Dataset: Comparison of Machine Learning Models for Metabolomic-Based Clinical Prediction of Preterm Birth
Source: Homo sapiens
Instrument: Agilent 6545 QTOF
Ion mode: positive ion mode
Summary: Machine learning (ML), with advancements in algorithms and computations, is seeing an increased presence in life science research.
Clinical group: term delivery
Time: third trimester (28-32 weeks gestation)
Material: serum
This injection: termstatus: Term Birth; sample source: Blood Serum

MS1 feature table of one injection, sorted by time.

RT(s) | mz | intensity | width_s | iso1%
40 | 157.083 | 7.2e2 | 26 | -
45 | 74.531 | 1.0e3 | 3 | -
45 | 68.982 | 1.0e3 | 3 | -
45 | 53.018 | 7.0e2 | 3 | -
45 | 105.003 | 3.6e3 | 4 | 13
45 | 110.008 | 4.5e3 | 3 | 14
45 | 128.019 | 1.6e3 | 4 | -
45 | 74.032 | 1.3e3 | 3 | -
45 | 77.008 | 8.1e2 | 4 | -
46 | 309.165 | 3.4e3 | 2 | -
46 | 295.149 | 1.4e3 | 2 | -
46 | 200.973 | 6.3e2 | 3 | -
46 | 133.097 | 1.7e3 | 2 | -
46 | 116.070 | 1.5e3 | 2 | -
46 | 146.165 | 8.7e2 | 5 | -
47 | 310.187 | 1.1e3 | 2 | -
47 | 204.956 | 8.2e2 | 2 | -
47 | 272.944 | 1.3e3 | 2 | -
47 | 156.077 | 9.9e2 | 4 | -
47 | 331.147 | 5.7e2 | 4 | -
47 | 189.160 | 2.0e3 | 4 | -
47 | 169.095 | 1.8e3 | 4 | -
47 | 340.930 | 5.7e2 | 2 | -
48 | 408.918 | 5.7e2 | 2 | -
48 | 531.011 | 5.7e2 | 3 | -
48 | 212.040 | 8.9e2 | 4 | -
48 | 197.101 | 4.5e3 | 2 | -
48 | 327.051 | 2.3e3 | 3 | -
48 | 259.064 | 8.5e2 | 4 | -
48 | 170.093 | 7.3e2 | 4 | -
49 | 770.849 | 4.6e3 | 2 | 9
49 | 838.836 | 4.1e3 | 2 | -
49 | 974.809 | 1.2e3 | 2 | -
49 | 177.061 | 1.1e3 | 4 | -
49 | 736.855 | 6.4e2 | 2 | -
49 | 668.868 | 6.2e2 | 2 | -
49 | 446.886 | 6.1e2 | 3 | -
49 | 242.925 | 3.2e3 | 3 | -
49 | 164.920 | 1.9e3 | 2 | -
49 | 906.823 | 1.8e3 | 2 | -
